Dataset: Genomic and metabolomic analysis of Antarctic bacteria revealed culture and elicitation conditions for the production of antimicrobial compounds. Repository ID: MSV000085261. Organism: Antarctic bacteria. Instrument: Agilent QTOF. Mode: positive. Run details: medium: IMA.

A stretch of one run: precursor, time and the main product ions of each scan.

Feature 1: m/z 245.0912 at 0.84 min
51.010 / 7, 53.026 / 13, 55.919 / 5, 65.023 / 56, 66.027 / 15, 77.019 / 38, 80.029 / 11, 91.031 / 100, 92.032 / 6, 101.015 / 5, 103.027 / 4, 119.044 / 7, 167.028 / 5, 218.017 / 5

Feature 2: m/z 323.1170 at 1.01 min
52.028 / 4, 54.043 / 30, 55.028 / 4, 55.051 / 100, 81.059 / 31, 82.068 / 31, 123.102 / 13

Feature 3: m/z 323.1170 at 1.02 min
54.044 / 32, 55.052 / 100, 56.056 / 7, 81.059 / 29, 82.068 / 21, 123.102 / 7

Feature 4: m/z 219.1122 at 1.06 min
51.016 / 18, 57.928 / 7, 58.021 / 24, 65.032 / 56, 66.034 / 15, 73.927 / 13, 77.029 / 100, 80.934 / 6, 91.044 / 24, 95.038 / 6, 103.043 / 9, 113.025 / 14, 115.035 / 8, 117.048 / 8

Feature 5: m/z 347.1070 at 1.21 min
77.017 / 34, 81.022 / 17, 90.019 / 14, 98.037 / 17, 103.025 / 27, 108.015 / 9, 109.020 / 13, 118.031 / 10, 130.029 / 100, 135.031 / 9, 151.016 / 16, 155.031 / 18, 184.049 / 15, 298.259 / 9

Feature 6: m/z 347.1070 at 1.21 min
56.948 / 6, 67.019 / 9, 77.019 / 23, 81.019 / 10, 94.967 / 9, 103.029 / 13, 106.034 / 9, 107.022 / 6, 128.021 / 6, 130.030 / 100, 167.028 / 7, 203.015 / 11, 230.029 / 6, 259.034 / 6

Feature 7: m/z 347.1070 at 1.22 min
56.035 / 12, 77.019 / 81, 103.027 / 47, 106.031 / 17, 114.025 / 19, 115.023 / 9, 128.012 / 13, 130.029 / 100, 142.025 / 9, 157.925 / 18, 184.022 / 17, 228.025 / 11, 233.031 / 9, 257.004 / 13

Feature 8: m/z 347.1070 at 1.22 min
51.007 / 11, 54.020 / 25, 55.039 / 11, 66.028 / 21, 77.019 / 39, 91.032 / 22, 103.029 / 56, 130.031 / 100, 143.921 / 15, 147.021 / 11, 158.024 / 12, 170.997 / 17, 181.031 / 11, 242.001 / 12

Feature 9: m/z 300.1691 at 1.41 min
51.018 / 7, 77.030 / 100, 78.036 / 5, 101.026 / 5, 102.033 / 9, 103.042 / 71, 104.045 / 7, 106.051 / 5, 115.041 / 9, 127.037 / 6, 128.034 / 9, 129.052 / 6, 130.051 / 97, 131.053 / 10

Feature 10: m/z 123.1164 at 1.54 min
49.996 / 30, 51.001 / 100, 52.011 / 10, 55.911 / 15, 65.009 / 21, 68.020 / 3, 77.007 / 18

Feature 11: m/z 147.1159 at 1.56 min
49.994 / 32, 51.001 / 100, 55.032 / 24, 56.955 / 7, 60.981 / 11, 62.995 / 12, 65.011 / 13, 66.017 / 14, 77.006 / 18, 79.022 / 7, 85.979 / 11, 89.003 / 7, 91.019 / 8, 115.003 / 10

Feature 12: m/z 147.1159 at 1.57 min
51.003 / 40, 53.013 / 52, 54.019 / 9, 55.908 / 3, 57.907 / 30, 62.996 / 23, 65.012 / 46, 73.985 / 11, 77.005 / 100, 79.020 / 24, 89.001 / 17, 115.003 / 22

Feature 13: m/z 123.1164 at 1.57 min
51.000 / 100, 53.016 / 36, 55.910 / 10, 56.941 / 8, 61.987 / 5, 62.996 / 23, 73.985 / 44, 77.005 / 12

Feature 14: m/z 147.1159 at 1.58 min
49.992 / 12, 51.001 / 100, 52.004 / 16, 54.011 / 5, 61.988 / 56, 65.011 / 57, 66.016 / 12, 73.987 / 7, 77.006 / 82, 89.995 / 16, 91.014 / 29, 115.003 / 5

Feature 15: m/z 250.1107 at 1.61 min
55.007 / 38, 56.010 / 35, 56.919 / 24, 64.985 / 92, 70.929 / 53, 77.007 / 30, 78.008 / 32, 79.991 / 100, 91.987 / 80, 95.045 / 26, 106.991 / 42, 122.938 / 43, 149.939 / 49, 177.943 / 27

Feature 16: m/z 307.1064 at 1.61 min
55.030 / 5, 113.988 / 5, 139.991 / 100, 140.992 / 17, 165.982 / 6, 166.993 / 33, 176.983 / 7, 178.992 / 6, 189.984 / 6, 190.997 / 5, 205.995 / 6, 216.986 / 11, 217.993 / 18, 219.000 / 24

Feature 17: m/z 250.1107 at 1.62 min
55.006 / 43, 55.910 / 22, 58.967 / 23, 64.986 / 100, 65.011 / 19, 67.995 / 16, 77.005 / 19, 91.985 / 49, 91.995 / 21, 92.991 / 19, 106.989 / 31, 133.992 / 16, 149.935 / 18, 181.010 / 16

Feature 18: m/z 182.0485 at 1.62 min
51.002 / 41, 51.996 / 24, 52.992 / 88, 53.016 / 18, 55.007 / 54, 61.989 / 20, 62.999 / 19, 64.988 / 100, 65.011 / 17, 65.993 / 32, 67.994 / 19, 73.973 / 16, 78.003 / 25, 126.997 / 24

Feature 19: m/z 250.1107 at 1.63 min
51.004 / 23, 52.992 / 100, 55.007 / 67, 57.008 / 56, 58.960 / 36, 64.003 / 22, 64.985 / 67, 65.012 / 32, 68.030 / 31, 79.023 / 32, 91.985 / 42, 115.004 / 42, 121.012 / 20, 139.000 / 24

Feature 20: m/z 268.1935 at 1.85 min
65.031 / 20, 66.040 / 24, 77.030 / 54, 80.041 / 24, 91.044 / 39, 92.042 / 16, 107.049 / 17, 115.042 / 15, 117.045 / 13, 118.053 / 56, 128.048 / 25, 166.047 / 31, 167.056 / 100, 168.063 / 71

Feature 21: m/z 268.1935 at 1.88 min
65.031 / 18, 66.039 / 27, 77.029 / 40, 80.039 / 29, 91.043 / 74, 118.052 / 68, 119.053 / 20, 128.045 / 15, 139.038 / 22, 142.047 / 15, 166.045 / 18, 167.055 / 100, 168.059 / 50, 169.070 / 20

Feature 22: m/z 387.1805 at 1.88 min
51.017 / 6, 77.030 / 55, 79.045 / 39, 80.046 / 4, 91.043 / 8, 103.043 / 32, 105.058 / 100, 106.060 / 5

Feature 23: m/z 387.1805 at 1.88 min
51.017 / 6, 69.023 / 4, 77.030 / 38, 78.034 / 3, 79.045 / 34, 103.043 / 29, 105.059 / 100, 106.061 / 16

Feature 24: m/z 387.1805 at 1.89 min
51.016 / 8, 66.033 / 5, 77.030 / 45, 79.046 / 49, 91.044 / 9, 103.043 / 20, 104.044 / 4, 105.057 / 100, 106.061 / 19, 147.088 / 4

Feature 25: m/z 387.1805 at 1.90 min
51.016 / 4, 53.031 / 3, 65.031 / 4, 69.026 / 3, 77.030 / 79, 78.032 / 4, 79.044 / 47, 80.048 / 4, 91.043 / 3, 103.042 / 37, 104.044 / 6, 105.058 / 100, 106.061 / 9, 143.053 / 3

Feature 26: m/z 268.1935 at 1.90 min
51.017 / 72, 65.031 / 48, 66.037 / 74, 77.030 / 93, 80.040 / 60, 91.044 / 73, 107.048 / 38, 117.044 / 33, 118.052 / 78, 126.030 / 32, 166.047 / 43, 167.053 / 100, 168.059 / 67, 169.064 / 39

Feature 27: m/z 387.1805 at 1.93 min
51.017 / 6, 77.030 / 54, 79.045 / 37, 80.048 / 5, 91.042 / 8, 103.041 / 24, 105.058 / 100, 106.060 / 8

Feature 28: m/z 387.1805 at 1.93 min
51.018 / 4, 77.030 / 55, 79.045 / 49, 80.048 / 5, 91.044 / 12, 93.058 / 5, 103.043 / 19, 105.058 / 100, 106.061 / 8

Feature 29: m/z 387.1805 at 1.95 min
65.031 / 3, 69.025 / 4, 77.030 / 47, 79.045 / 57, 80.047 / 3, 91.043 / 11, 93.058 / 6, 103.042 / 21, 104.045 / 5, 105.057 / 100, 106.061 / 5

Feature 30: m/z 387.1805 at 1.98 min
77.030 / 64, 78.033 / 6, 79.045 / 50, 80.049 / 4, 91.044 / 8, 103.043 / 28, 105.059 / 100, 106.062 / 10

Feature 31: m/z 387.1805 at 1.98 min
51.019 / 5, 65.031 / 6, 69.026 / 8, 77.030 / 37, 79.046 / 40, 91.046 / 5, 103.043 / 22, 104.043 / 3, 105.058 / 100, 106.063 / 5

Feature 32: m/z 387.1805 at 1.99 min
51.017 / 5, 65.031 / 4, 77.029 / 38, 78.033 / 4, 79.045 / 37, 91.043 / 10, 103.043 / 18, 105.058 / 100, 106.060 / 10

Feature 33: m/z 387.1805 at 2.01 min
51.015 / 5, 77.030 / 47, 78.035 / 3, 79.045 / 46, 91.043 / 9, 103.043 / 13, 105.059 / 100, 106.062 / 4

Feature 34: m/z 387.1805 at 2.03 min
51.017 / 5, 65.031 / 5, 77.030 / 39, 79.045 / 49, 91.043 / 7, 103.043 / 16, 104.045 / 6, 105.058 / 100, 106.061 / 9

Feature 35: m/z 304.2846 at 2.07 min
55.048 / 25, 56.043 / 100, 57.036 / 7, 57.064 / 78, 58.065 / 5, 70.058 / 12, 77.031 / 20, 88.065 / 29, 118.053 / 7, 145.037 / 13

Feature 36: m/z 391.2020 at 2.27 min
57.070 / 28, 103.053 / 33, 131.058 / 53, 166.069 / 30, 168.078 / 44, 181.078 / 32, 182.075 / 36, 193.077 / 32, 194.080 / 37, 195.086 / 65, 205.082 / 36, 207.090 / 100, 208.096 / 40, 231.091 / 53

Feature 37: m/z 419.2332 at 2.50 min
57.080 / 58, 65.048 / 29, 77.053 / 38, 167.098 / 28, 168.105 / 34, 186.087 / 36, 194.120 / 29, 195.125 / 32, 207.128 / 100, 208.135 / 26, 219.127 / 35, 237.143 / 40, 245.148 / 39, 273.147 / 55

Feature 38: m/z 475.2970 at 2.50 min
55.063 / 6, 57.080 / 100, 59.057 / 4, 77.052 / 23, 91.071 / 13, 95.063 / 9, 105.089 / 5, 152.088 / 5, 153.096 / 11, 154.100 / 5, 175.045 / 8, 251.092 / 9, 252.090 / 4, 313.237 / 3

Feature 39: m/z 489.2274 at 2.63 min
77.030 / 18, 79.045 / 17, 91.045 / 7, 103.043 / 8, 105.058 / 100, 106.061 / 7, 119.034 / 5

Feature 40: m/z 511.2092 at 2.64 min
57.062 / 100, 59.041 / 35, 70.055 / 31, 77.029 / 33, 88.063 / 97, 113.924 / 25, 117.031 / 42, 119.054 / 24, 158.071 / 21, 166.051 / 50, 173.102 / 31, 182.061 / 38, 222.108 / 24, 238.067 / 31

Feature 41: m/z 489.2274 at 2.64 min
77.029 / 20, 79.044 / 14, 91.043 / 6, 103.043 / 7, 105.057 / 100, 106.059 / 13, 119.035 / 4

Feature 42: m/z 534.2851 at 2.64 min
51.014 / 5, 55.047 / 8, 57.027 / 10, 69.025 / 12, 77.029 / 13, 79.045 / 12, 83.038 / 8, 85.019 / 12, 91.042 / 5, 93.058 / 20, 103.041 / 10, 105.057 / 100, 119.033 / 10, 121.051 / 5

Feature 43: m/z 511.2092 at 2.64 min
55.044 / 46, 57.063 / 100, 59.042 / 10, 71.076 / 95, 91.045 / 63, 101.045 / 68, 102.076 / 26, 135.028 / 10, 144.062 / 19, 149.132 / 22, 173.897 / 15, 244.156 / 28, 287.107 / 9, 328.266 / 25

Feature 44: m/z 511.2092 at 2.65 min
59.043 / 100, 70.056 / 40, 77.032 / 60, 91.045 / 85, 119.066 / 42, 120.026 / 72, 137.014 / 27, 143.011 / 34, 145.073 / 24, 150.072 / 34, 158.080 / 34, 174.100 / 30, 185.099 / 33, 237.121 / 33

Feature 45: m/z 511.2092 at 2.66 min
57.063 / 51, 59.042 / 84, 70.055 / 41, 81.061 / 100, 95.072 / 57, 105.056 / 70, 119.059 / 38, 144.061 / 72, 145.070 / 49, 158.080 / 52, 159.089 / 43, 174.100 / 64, 315.163 / 45, 334.967 / 47

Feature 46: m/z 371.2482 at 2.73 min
157.087 / 13, 158.094 / 4, 182.096 / 11, 184.112 / 13, 325.167 / 7, 326.169 / 3, 339.186 / 100, 340.189 / 28, 341.190 / 3

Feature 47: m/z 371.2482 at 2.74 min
157.087 / 10, 158.095 / 6, 181.086 / 4, 182.096 / 6, 184.112 / 11, 325.169 / 7, 326.172 / 3, 339.186 / 100, 340.189 / 32

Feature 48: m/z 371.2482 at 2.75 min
157.088 / 16, 158.093 / 4, 182.093 / 14, 184.111 / 14, 185.112 / 4, 311.150 / 3, 325.168 / 11, 339.186 / 100, 340.187 / 38

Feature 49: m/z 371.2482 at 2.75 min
157.087 / 19, 158.095 / 4, 182.093 / 9, 184.110 / 21, 185.115 / 3, 198.126 / 5, 324.163 / 3, 325.165 / 12, 326.173 / 3, 339.185 / 100, 340.188 / 40, 341.191 / 4

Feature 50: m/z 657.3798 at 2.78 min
207.092 / 23, 209.106 / 25, 211.086 / 100, 212.088 / 20, 235.084 / 15, 237.099 / 13, 291.184 / 12, 295.179 / 72, 296.183 / 16, 319.179 / 18, 427.192 / 8, 441.168 / 10, 455.188 / 9, 483.210 / 9

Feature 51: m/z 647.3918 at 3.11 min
105.070 / 66, 121.067 / 100, 135.083 / 43, 160.112 / 49, 287.155 / 74

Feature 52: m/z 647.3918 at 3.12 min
69.032 / 50, 85.028 / 100, 95.085 / 18, 105.070 / 35, 142.091 / 28, 161.142 / 30, 205.132 / 10, 229.180 / 18, 235.122 / 21, 325.321 / 38, 619.589 / 21

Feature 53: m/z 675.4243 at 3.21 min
71.056 / 25, 71.084 / 26, 89.061 / 17, 94.074 / 21, 96.074 / 24, 119.079 / 14, 121.061 / 19, 121.099 / 16, 122.068 / 37, 132.080 / 56, 145.065 / 23, 157.084 / 32, 174.125 / 100, 535.507 / 22

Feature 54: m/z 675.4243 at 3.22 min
59.049 / 37, 95.049 / 31, 121.065 / 31, 133.063 / 27, 134.090 / 17, 159.103 / 14, 174.130 / 100, 175.127 / 13, 183.098 / 5, 198.127 / 11, 343.168 / 18, 355.225 / 13, 659.407 / 25
